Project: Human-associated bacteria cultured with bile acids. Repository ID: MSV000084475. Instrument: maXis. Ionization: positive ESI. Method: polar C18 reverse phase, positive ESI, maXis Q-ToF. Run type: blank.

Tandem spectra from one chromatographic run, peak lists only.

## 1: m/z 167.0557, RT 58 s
"m/z","Rel. Int."
"84.9594","100"
"102.9685","20"
"108.0513","8"
"108.9409","9"
"112.0580","4"
"125.9856","7"
"133.0153","6"
"133.9836","9"
"151.0222","15"
"152.0215","7"
"167.0542","10"

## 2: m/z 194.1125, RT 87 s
"m/z","Rel. Int."
"78.9954","7"
"82.9357","6"
"83.9428","4"
"90.9497","6"
"94.0353","8"
"97.0055","8"
"98.9862","9"
"100.0757","4"
"104.9038","4"
"105.0696","5"
"107.0487","96"
"110.9505","8"
"113.0124","8"
"128.9826","8"
"134.9270","5"
"135.0442","100"
"137.0089","12"
"146.9609","8"
"161.0780","6"
"164.9863","7"
"165.1028","6"
"167.0555","8"
"170.9693","6"
"178.9225","8"
"187.9389","6"
"194.1135","6"

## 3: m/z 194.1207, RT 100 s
"m/z","Rel. Int."
"80.9915","8"
"95.0574","13"
"100.9894","10"
"107.0486","29"
"111.0088","12"
"111.0926","7"
"116.9340","13"
"120.0888","10"
"124.1131","8"
"134.9498","9"
"135.0450","100"
"136.0448","6"
"148.1153","7"
"149.9718","9"
"177.0177","5"
"187.9522","10"

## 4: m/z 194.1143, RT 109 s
"m/z","Rel. Int."
"80.9959","11"
"90.9050","11"
"99.9872","6"
"107.0502","75"
"108.0513","8"
"120.0826","8"
"125.0149","11"
"135.0448","100"
"136.0442","9"
"143.9681","13"
"148.8989","8"
"152.9294","6"
"152.9545","13"
"160.9135","10"
"161.9165","8"
"164.0659","6"
"165.0119","10"
"170.9610","9"
"172.9579","8"
"175.0281","7"
"180.9605","5"

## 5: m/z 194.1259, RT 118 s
"m/z","Rel. Int."
"90.8959","5"
"98.0574","6"
"107.0481","45"
"108.0517","5"
"111.0114","7"
"128.9648","7"
"130.0494","8"
"132.9586","5"
"133.0930","7"
"135.0215","8"
"135.0437","100"
"137.0110","10"
"145.0610","7"
"146.0464","9"
"149.0507","11"
"153.0055","8"
"178.9172","4"

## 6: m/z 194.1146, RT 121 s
"m/z","Rel. Int."
"84.9595","9"
"95.0491","10"
"107.0488","49"
"114.9496","11"
"122.0717","8"
"131.0048","9"
"133.9267","6"
"133.9725","8"
"135.0449","100"
"136.0461","11"
"139.0043","7"
"151.0991","11"
"153.9491","9"
"156.9733","10"
"160.9295","6"
"168.9242","11"
"186.9366","5"
"194.1157","14"

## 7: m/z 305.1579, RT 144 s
"m/z","Rel. Int."
"84.9594","22"
"100.9494","12"
"111.0752","9"
"113.0584","8"
"128.9446","9"
"130.8943","8"
"139.0943","8"
"142.9089","7"
"163.0653","9"
"167.9761","10"
"169.0187","6"
"174.0331","10"
"180.9325","7"
"186.9697","13"
"194.9532","8"
"200.9527","8"
"208.8442","8"
"219.8790","5"
"226.0363","13"
"228.8553","8"
"232.9512","12"
"237.1355","9"
"244.9381","8"
"249.0551","6"
"253.8768","10"
"260.9879","13"
"262.9361","8"
"305.1576","100"

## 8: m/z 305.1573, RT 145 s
"m/z","Rel. Int."
"84.0800","10"
"84.9579","9"
"86.0968","10"
"112.0737","10"
"121.1013","11"
"130.0650","9"
"144.9925","7"
"161.8939","11"
"175.0308","10"
"181.1131","11"
"184.9423","7"
"185.0981","9"
"186.8999","12"
"193.8780","13"
"196.9026","8"
"204.8881","8"
"206.8839","7"
"216.9254","8"
"220.8585","11"
"224.0629","8"
"228.9238","8"
"232.8795","8"
"232.9860","9"
"245.0766","11"
"250.8678","7"
"254.0082","10"
"256.9610","10"
"305.1580","100"

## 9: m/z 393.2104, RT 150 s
"m/z","Rel. Int."
"84.0812","13"
"95.0872","8"
"104.9983","7"
"140.0704","8"
"149.0211","7"
"165.0983","7"
"165.9539","9"
"167.1550","6"
"168.9883","7"
"188.9265","8"
"196.9041","8"
"206.0434","5"
"206.9404","7"
"221.0859","6"
"225.0444","4"
"242.9645","7"
"268.0434","6"
"271.0855","9"
"293.8196","5"
"312.9124","10"
"328.0314","6"
"328.0983","9"
"330.1397","7"
"393.2099","100"

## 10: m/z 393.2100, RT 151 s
"m/z","Rel. Int."
"80.9486","6"
"129.0997","3"
"139.0126","8"
"153.0499","5"
"162.9753","5"
"175.0071","4"
"220.8635","6"
"226.9657","6"
"262.9404","4"
"264.9934","5"
"272.8961","5"
"295.1086","4"
"296.1277","6"
"297.8251","5"
"300.9663","5"
"305.9582","6"
"310.9419","7"
"318.9438","5"
"330.9449","4"
"348.1818","4"
"393.2079","100"

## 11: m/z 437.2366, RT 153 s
"m/z","Rel. Int."
"86.0970","9"
"89.0604","8"
"90.9756","10"
"140.0401","7"
"157.0185","7"
"158.9719","8"
"173.0136","7"
"177.0500","6"
"186.9606","8"
"206.9417","7"
"222.0876","7"
"224.9902","11"
"232.1367","6"
"279.1654","9"
"280.9137","8"
"294.8402","8"
"300.9104","7"
"307.9149","5"
"324.9087","7"
"349.9296","7"
"350.1832","6"
"360.0833","10"
"375.0201","9"
"375.8389","4"
"393.2039","6"
"410.0750","6"
"418.8544","5"
"437.2367","100"

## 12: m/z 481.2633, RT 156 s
"m/z","Rel. Int."
"130.0504","10"
"157.0158","7"
"201.0930","5"
"201.9026","10"
"224.9501","7"
"228.0208","6"
"254.9208","7"
"274.9324","6"
"284.9697","7"
"296.8487","6"
"300.8882","8"
"305.0303","9"
"332.1157","4"
"334.9016","10"
"340.8217","11"
"364.9865","10"
"377.8838","4"
"389.0843","5"
"392.7922","4"
"401.8954","5"
"402.9199","6"
"408.8549","8"
"449.2303","7"
"481.2648","100"

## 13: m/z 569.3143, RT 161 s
"m/z","Rel. Int."
"121.0863","10"
"163.0106","13"
"182.1365","10"
"191.0446","8"
"226.9514","7"
"229.0136","8"
"284.9857","8"
"286.9507","9"
"288.9621","6"
"296.0235","7"
"298.0366","12"
"308.8251","10"
"320.8917","12"
"356.9643","9"
"383.8488","11"
"385.9221","7"
"394.8366","10"
"398.8927","10"
"418.7846","7"
"424.5084","9"
"441.0063","12"
"455.2821","12"
"462.8280","13"
"489.0006","9"
"498.9232","7"
"546.7795","10"
"566.2773","8"
"569.3144","100"

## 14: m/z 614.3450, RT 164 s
"m/z","Rel. Int."
"112.0872","91"
"136.0725","70"
"155.0803","57"
"210.9080","63"
"217.0831","54"
"284.0372","61"
"285.1344","51"
"292.8575","43"
"306.9143","77"
"325.0180","57"
"328.9030","67"
"330.9639","41"
"332.8152","66"
"339.2148","54"
"351.9631","49"
"356.0240","41"
"364.1566","47"
"398.9084","50"
"427.9447","47"
"443.8732","46"
"453.0906","41"
"458.2696","46"
"462.9166","64"
"494.1470","46"
"525.8959","61"
"547.8961","71"
"557.3096","46"
"614.3412","100"

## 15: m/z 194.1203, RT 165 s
"m/z","Rel. Int."
"84.9571","4"
"91.0554","12"
"99.9836","6"
"105.0685","5"
"107.0498","57"
"124.9901","4"
"127.8856","8"
"134.1104","6"
"134.9045","4"
"135.0440","100"
"136.0469","12"
"137.0509","7"
"141.9678","4"
"149.0298","5"
"163.1080","8"
"168.9442","5"
"170.9753","4"

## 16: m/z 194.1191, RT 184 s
"m/z","Rel. Int."
"77.0392","7"
"92.9028","7"
"98.9906","7"
"107.0484","64"
"115.0529","6"
"115.9636","4"
"116.8810","4"
"123.9660","7"
"130.9986","6"
"134.9225","7"
"135.0437","100"
"136.0494","22"
"140.9805","6"
"150.9383","5"
"151.0883","7"
"152.8948","9"
"158.9968","6"
"179.0012","6"
"186.9371","8"
"194.1171","6"

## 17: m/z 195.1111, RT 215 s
"m/z","Rel. Int."
"83.9770","7"
"88.9695","8"
"97.9893","8"
"107.0491","52"
"112.0995","6"
"117.0005","6"
"119.0252","4"
"123.0026","3"
"130.9280","7"
"135.0438","100"
"136.0500","9"
"136.9761","4"
"146.9408","10"
"152.0682","5"
"152.0964","6"
"178.9279","6"
"179.0420","9"

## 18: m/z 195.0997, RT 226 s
"m/z","Rel. Int."
"85.9445","6"
"91.0547","7"
"97.9912","8"
"98.0610","8"
"107.0480","41"
"128.9488","5"
"135.0442","100"
"136.0487","14"
"143.9386","8"
"178.9308","7"
"193.0967","8"

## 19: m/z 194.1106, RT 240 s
"m/z","Rel. Int."
"79.0527","15"
"82.0132","7"
"105.0351","7"
"107.0489","73"
"120.0460","7"
"124.1095","5"
"131.9529","5"
"135.0444","100"
"136.0477","10"
"138.0233","8"
"156.0872","5"
"160.9879","7"
"192.0997","6"

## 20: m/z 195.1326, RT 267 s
"m/z","Rel. Int."
"86.9777","8"
"96.0443","7"
"107.0506","50"
"117.0272","5"
"118.9446","9"
"119.0058","8"
"135.0439","100"
"136.0475","13"
"146.9397","8"
"149.1087","4"
"152.1166","12"
"160.9288","6"
"171.0311","8"
"175.0888","13"
"179.0769","9"
"192.8871","6"

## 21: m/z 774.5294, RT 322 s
"m/z","Rel. Int."
"90.9737","8"
"158.9701","8"
"162.9204","8"
"200.9528","9"
"226.9532","22"
"288.9658","9"
"326.1615","10"
"399.9843","8"
"409.2190","9"
"437.1975","100"
"437.2449","13"
"439.1993","13"
"442.0367","9"
"450.8575","9"
"510.9966","9"
"524.1292","9"
"565.8204","10"
"566.8350","8"
"568.9377","9"
"570.7380","8"
"575.0253","9"
"588.8069","11"
"596.8276","10"
"619.3544","8"
"636.0334","10"
"640.8453","9"
"687.1748","8"
"703.8827","8"

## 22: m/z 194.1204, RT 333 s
"m/z","Rel. Int."
"105.0464","7"
"105.0677","6"
"107.0506","24"
"108.9295","7"
"131.0763","7"
"135.0442","100"
"136.0480","13"
"136.0941","4"
"146.9377","5"
"160.0512","7"

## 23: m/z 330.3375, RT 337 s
"m/z","Rel. Int."
"88.0750","9"
"90.9781","14"
"102.0926","7"
"106.0879","20"
"139.0034","5"
"155.0820","9"
"167.1112","8"
"214.9144","6"
"216.9433","11"
"238.9279","6"
"262.9208","5"
"264.9613","6"
"283.9017","13"
"312.3240","19"
"330.3342","100"

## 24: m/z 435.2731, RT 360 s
"m/z","Rel. Int."
"128.9537","18"
"144.0682","27"
"156.9815","26"
"178.9989","14"
"193.0329","18"
"202.9030","23"
"287.0176","16"
"298.8929","26"
"335.9086","12"
"407.2450","18"
"410.2726","12"
"432.3297","33"
"435.2752","100"

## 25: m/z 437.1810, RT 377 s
"m/z","Rel. Int."
"90.9786","100"
"121.0620","52"
"123.0460","83"
"156.9606","70"
"172.9317","59"
"184.8959","36"
"200.9481","61"
"240.9185","48"
"242.9404","52"
"244.1265","41"
"259.1085","77"
"299.1468","36"
"302.9128","39"
"304.1619","55"
"360.1797","47"

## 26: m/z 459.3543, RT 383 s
"m/z","Rel. Int."
"97.9915","7"
"120.9887","9"
"128.9521","6"
"183.1590","7"
"184.8930","17"
"189.0501","5"
"216.9279","6"
"252.8726","6"
"264.9239","5"
"298.9956","7"
"317.2555","9"
"348.1573","6"
"404.0147","7"
"414.3656","4"
"421.2025","5"
"433.0106","7"
"459.3547","100"

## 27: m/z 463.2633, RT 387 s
"m/z","Rel. Int."
"99.0446","6"
"111.0413","5"
"119.0845","4"
"120.9867","5"
"123.0792","5"
"130.1624","11"
"158.9617","5"
"162.0243","4"
"184.8901","5"
"191.0259","6"
"200.9520","7"
"227.0383","5"
"248.0892","6"
"261.0672","6"
"262.8584","6"
"262.8944","5"
"262.9252","6"
"264.2661","8"
"345.1481","4"
"422.2851","5"
"460.2848","6"
"461.2747","5"
"463.2652","100"

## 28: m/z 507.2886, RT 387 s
"m/z","Rel. Int."
"94.0650","7"
"107.0837","8"
"128.9534","23"
"146.0594","7"
"165.0112","8"
"192.9980","8"
"193.0797","7"
"212.9311","7"
"232.9066","8"
"259.1188","8"
"261.2103","7"
"283.2650","7"
"303.1905","12"
"304.2029","5"
"359.2370","11"
"360.3261","7"
"365.1968","5"
"391.2046","7"
"424.1568","7"
"424.3219","7"
"437.1965","11"
"477.2734","7"
"481.1972","6"
"507.2944","100"

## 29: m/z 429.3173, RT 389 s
"m/z","Rel. Int."
"90.9766","45"
"135.0277","8"
"155.1623","6"
"158.9628","33"
"159.9673","10"
"185.8919","9"
"226.9514","15"
"235.1710","6"
"298.1174","6"
"311.2961","14"
"373.2308","5"
"384.1785","8"
"427.2535","6"
"429.3196","100"

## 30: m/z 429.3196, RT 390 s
"m/z","Rel. Int."
"90.9768","27"
"99.1157","5"
"123.0802","3"
"135.0767","3"
"151.0206","4"
"158.9634","28"
"202.1841","4"
"226.9534","12"
"228.1957","3"
"240.9595","3"
"241.1219","3"
"266.8659","3"
"270.1981","3"
"312.3096","6"
"360.3254","3"
"427.3049","5"
"429.3174","100"

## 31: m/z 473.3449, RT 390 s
"m/z","Rel. Int."
"90.9765","2"
"132.9841","6"
"133.9832","4"
"140.0683","2"
"158.9655","3"
"174.9510","2"
"184.8993","3"
"190.9087","2"
"200.9531","16"
"202.9589","3"
"204.9875","4"
"226.2194","2"
"262.7977","3"
"372.2772","2"
"377.2434","2"
"395.1563","2"
"428.2387","1"
"429.0156","3"
"434.2807","2"
"437.1741","3"
"471.3264","7"
"473.3444","100"

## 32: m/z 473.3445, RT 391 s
"m/z","Rel. Int."
"80.9465","4"
"141.0883","5"
"145.0490","6"
"166.9287","4"
"170.8678","4"
"200.9550","27"
"218.9550","5"
"227.1983","6"
"251.0515","4"
"260.1461","4"
"273.1092","4"
"283.1087","5"
"336.9290","4"
"414.1802","3"
"415.2849","5"
"440.2293","3"
"455.1595","5"
"470.2782","3"
"471.3144","4"
"471.3408","5"
"473.3408","100"

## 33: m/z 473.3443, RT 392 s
"m/z","Rel. Int."
"90.9799","5"
"158.9583","3"
"184.8927","3"
"190.9327","4"
"195.1015","4"
"200.9533","19"
"201.9535","7"
"224.8694","3"
"226.9136","3"
"228.2064","9"
"240.2313","7"
"242.2446","3"
"275.2054","3"
"335.1687","3"
"336.9174","2"
"347.2187","3"
"471.3209","3"
"473.3443","100"

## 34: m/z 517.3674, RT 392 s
"m/z","Rel. Int."
"109.0857","5"
"121.0628","4"
"128.9543","7"
"184.0746","5"
"184.8978","5"
"195.0264","3"
"198.9611","5"
"200.9548","5"
"207.1416","6"
"224.8677","4"
"225.1388","2"
"252.8754","8"
"254.0793","2"
"264.9283","4"
"273.1837","6"
"282.9614","3"
"289.0412","5"
"307.1904","6"
"427.1937","4"
"429.2570","4"
"444.2648","3"
"493.2594","5"
"514.4084","6"
"515.3414","4"
"515.3928","5"
"517.3724","100"

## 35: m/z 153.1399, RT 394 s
"m/z","Rel. Int."
"96.0797","12"
"98.0824","8"
"108.0765","6"
"112.1115","6"
"125.1091","8"
"153.1389","100"

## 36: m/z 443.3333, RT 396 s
"m/z","Rel. Int."
"106.9674","6"
"128.9525","14"
"171.0594","7"
"172.1121","6"
"184.2047","9"
"193.1589","8"
"202.2168","7"
"205.0475","6"
"235.0843","6"
"235.1466","7"
"241.0405","7"
"271.0730","5"
"282.8411","5"
"310.2279","8"
"377.2491","7"
"401.2294","4"
"440.4408","9"
"441.3190","22"
"443.3371","100"

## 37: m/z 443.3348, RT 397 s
"m/z","Rel. Int."
"95.0856","4"
"128.9527","11"
"161.1282","5"
"172.2087","2"
"184.2038","3"
"184.9775","3"
"186.8926","3"
"240.9196","3"
"254.1468","3"
"262.8652","3"
"270.2914","5"
"330.2396","3"
"333.0515","4"
"346.2817","4"
"357.2115","3"
"357.7998","2"
"367.2765","3"
"372.1169","6"
"377.0504","3"
"377.4043","2"
"395.0854","4"
"399.2611","3"
"407.1663","3"
"440.2025","3"
"441.3141","7"
"443.3341","100"

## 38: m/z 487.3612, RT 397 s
"m/z","Rel. Int."
"105.0722","6"
"185.8870","4"
"216.9197","7"
"218.9196","3"
"226.9482","4"
"227.2015","9"
"228.2058","4"
"228.2322","47"
"229.2398","8"
"246.2405","4"
"255.2326","7"
"256.2619","10"
"257.2617","5"
"264.0873","5"
"275.1891","4"
"283.2652","30"
"284.2643","14"
"286.1703","3"
"291.1928","5"
"305.1623","5"
"316.2151","4"
"343.0820","6"
"345.2384","3"
"467.4581","8"
"484.4691","13"
"485.3502","30"
"485.4768","20"
"487.3649","100"

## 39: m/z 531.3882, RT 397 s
"m/z","Rel. Int."
"90.9738","2"
"105.0687","5"
"184.8910","8"
"200.0212","4"
"200.9466","5"
"226.9576","6"
"234.9166","3"
"283.2695","4"
"284.2689","3"
"289.1290","3"
"310.8419","7"
"319.1835","4"
"361.2679","3"
"366.2588","5"
"471.0942","3"
"473.3089","5"
"476.1188","3"
"485.3609","3"
"497.2979","3"
"525.0709","2"
"529.4978","4"
"529.8189","4"
"531.3910","100"

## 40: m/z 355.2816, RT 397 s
"m/z","Rel. Int."
"77.0051","14"
"78.9847","7"
"89.0055","4"
"90.9712","4"
"95.0149","5"
"96.9890","5"
"99.0224","10"
"101.0464","7"
"111.0460","5"
"115.0569","5"
"117.0339","6"
"131.0557","6"
"135.0665","7"
"153.1084","6"
"182.8956","6"
"184.8884","6"
"188.0304","6"
"200.8548","4"
"216.9197","6"
"218.1634","4"
"226.1801","5"
"255.2157","5"
"309.2411","4"
"313.2043","5"
"352.8350","3"
"353.2618","7"
"355.2801","100"

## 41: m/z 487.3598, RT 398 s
"m/z","Rel. Int."
"80.9473","5"
"102.0888","3"
"123.1162","2"
"128.9591","2"
"162.9077","1"
"169.1050","2"
"200.2006","2"
"216.9158","3"
"228.2323","22"
"229.2329","6"
"237.1082","2"
"246.2469","6"
"251.9133","2"
"256.2323","2"
"256.2616","7"
"257.2684","2"
"283.2191","2"
"283.2601","13"
"284.1288","3"
"284.2657","6"
"284.2943","2"
"453.3454","2"
"471.1028","2"
"484.4168","2"
"484.4717","9"
"485.3419","3"
"485.4789","7"
"487.3607","100"

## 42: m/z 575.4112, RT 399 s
"m/z","Rel. Int."
"89.0569","2"
"128.9497","2"
"184.8845","2"
"194.0884","2"
"200.9528","3"
"201.0894","4"
"209.0044","3"
"220.0244","2"
"227.9530","3"
"235.1015","2"
"252.1476","2"
"252.2670","2"
"280.9116","2"
"336.9253","2"
"346.7953","4"
"352.9245","2"
"372.1707","2"
"373.8352","3"
"379.2028","2"
"416.8836","2"
"437.1738","3"
"438.2038","3"
"531.2476","2"
"538.0861","3"
"560.3735","2"
"573.2844","2"
"573.3838","2"
"575.4144","100"

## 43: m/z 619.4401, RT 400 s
"m/z","Rel. Int."
"184.8933","6"
"200.9514","6"
"208.8973","6"
"229.0664","7"
"248.9122","6"
"267.9417","7"
"269.9456","6"
"271.9586","6"
"289.9458","19"
"303.1642","6"
"309.9470","10"
"326.8850","7"
"331.9561","11"
"351.9583","6"
"352.8385","7"
"391.9720","7"
"393.9706","28"
"413.9826","26"
"415.9789","11"
"455.9924","16"
"456.9717","9"
"476.0095","20"
"477.9868","22"
"540.0045","87"
"558.0182","34"
"559.0174","8"
"617.3994","6"
"619.4393","100"

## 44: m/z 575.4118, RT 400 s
"m/z","Rel. Int."
"90.9810","2"
"121.0283","2"
"158.9566","2"
"174.9537","3"
"176.9707","3"
"191.0990","3"
"200.9531","11"
"202.9843","2"
"203.1151","1"
"220.1188","2"
"226.9260","3"
"236.0336","4"
"305.8931","2"
"318.2066","2"
"346.7850","4"
"347.8914","2"
"360.1289","3"
"391.1997","2"
"409.1775","3"
"411.1324","2"
"426.3104","2"
"439.1520","2"
"442.2285","3"
"456.7686","2"
"473.4309","2"
"476.3159","3"
"517.3315","2"
"575.4111","100"

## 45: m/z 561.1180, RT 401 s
"m/z","Rel. Int."
"82.9444","72"
"128.9499","38"
"164.9164","31"
"200.9549","38"
"210.1857","34"
"218.9225","77"
"231.0588","53"
"231.1389","51"
"240.9460","30"
"284.8183","35"
"284.8419","38"
"284.8838","43"
"285.8257","44"
"287.0201","34"
"288.1569","55"
"294.9373","33"
"296.2963","38"
"298.8686","47"
"309.1765","49"
"310.8381","41"
"339.1749","33"
"372.9871","52"
"401.2698","46"
"423.0592","32"
"475.1935","43"
"503.3498","100"
"558.2032","37"
"559.3982","35"

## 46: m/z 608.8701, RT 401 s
"m/z","Rel. Int."
"90.9764","5"
"106.0719","4"
"134.9996","3"
"139.0806","4"
"156.1129","5"
"158.9657","5"
"184.8853","4"
"193.0874","6"
"199.8879","4"
"200.9518","100"
"212.0470","5"
"226.9571","5"
"268.8914","4"
"268.9434","4"
"283.2609","4"
"296.9011","4"
"313.0240","4"
"320.8568","3"
"336.9304","10"
"340.0291","3"
"363.0943","4"
"535.2795","5"
"545.4427","3"
"558.0262","4"
"605.4307","14"
"606.4235","11"
"607.2042","3"
"607.3202","4"

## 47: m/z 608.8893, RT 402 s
"m/z","Rel. Int."
"100.9960","3"
"125.1312","4"
"133.0843","3"
"137.0597","3"
"158.9629","6"
"159.9697","3"
"164.9183","4"
"200.9524","100"
"204.9865","3"
"218.9235","4"
"222.9032","3"
"233.1215","3"
"266.0143","4"
"268.9453","3"
"273.1454","5"
"294.9429","4"
"311.1332","3"
"316.1815","4"
"336.9263","11"
"379.1769","4"
"379.2482","3"
"405.2640","3"
"408.7571","3"
"419.2759","4"
"439.3696","4"
"498.9219","5"
"605.4214","11"
"606.4158","8"

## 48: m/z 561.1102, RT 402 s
"m/z","Rel. Int."
"90.9765","89"
"95.0854","43"
"123.0776","67"
"128.0329","57"
"128.9567","40"
"184.8921","65"
"185.8984","76"
"222.1455","40"
"251.0880","74"
"295.8846","28"
"338.7531","35"
"349.0930","47"
"358.8364","40"
"368.9104","38"
"399.8922","32"
"427.2756","40"
"454.9680","62"
"471.1721","42"
"489.2744","54"
"559.1339","74"
"559.3118","36"
"559.3927","100"
"561.1140","96"

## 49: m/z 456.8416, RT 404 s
"m/z","Rel. Int."
"91.9802","10"
"184.8902","100"
"185.8850","9"
"186.8858","14"
"228.9004","15"
"240.2236","15"
"242.8429","7"
"251.1570","12"
"252.8738","33"
"259.0890","15"
"261.0704","11"
"315.1913","9"
"320.8777","17"
"343.2169","11"
"346.7918","24"
"357.0298","12"
"375.1476","13"
"386.3101","7"
"389.0413","12"
"396.8190","12"
"399.2931","8"
"417.3055","12"
"454.4989","12"
"455.2631","12"
"455.3323","32"

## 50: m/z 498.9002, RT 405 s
"m/z","Rel. Int."
"90.9760","81"
"158.9655","100"
"174.9460","7"
"184.8899","27"
"207.1213","7"
"212.2290","7"
"218.9955","9"
"223.0982","6"
"226.9548","54"
"227.1341","14"
"228.9457","9"
"231.0858","9"
"252.8783","12"
"256.2618","8"
"283.1092","9"
"294.8634","13"
"309.1680","7"
"315.8023","9"
"320.8657","12"
"357.1541","7"
"429.2527","7"
"433.3224","6"
"436.2800","6"
"437.1954","9"
"438.2238","9"
"447.2875","7"
"496.3333","11"
"497.3369","17"

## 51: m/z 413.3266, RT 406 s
"m/z","Rel. Int."
"80.9476","5"
"85.0486","6"
"119.0843","14"
"137.0984","6"
"140.9734","7"
"185.8828","4"
"186.8907","7"
"213.0566","7"
"215.0638","7"
"229.1576","8"
"292.1378","9"
"321.1852","6"
"343.2128","13"
"369.2568","6"
"371.1685","13"
"373.2326","6"
"409.9030","4"
"411.1636","5"
"411.2405","4"
"411.3192","8"
"413.3231","100"
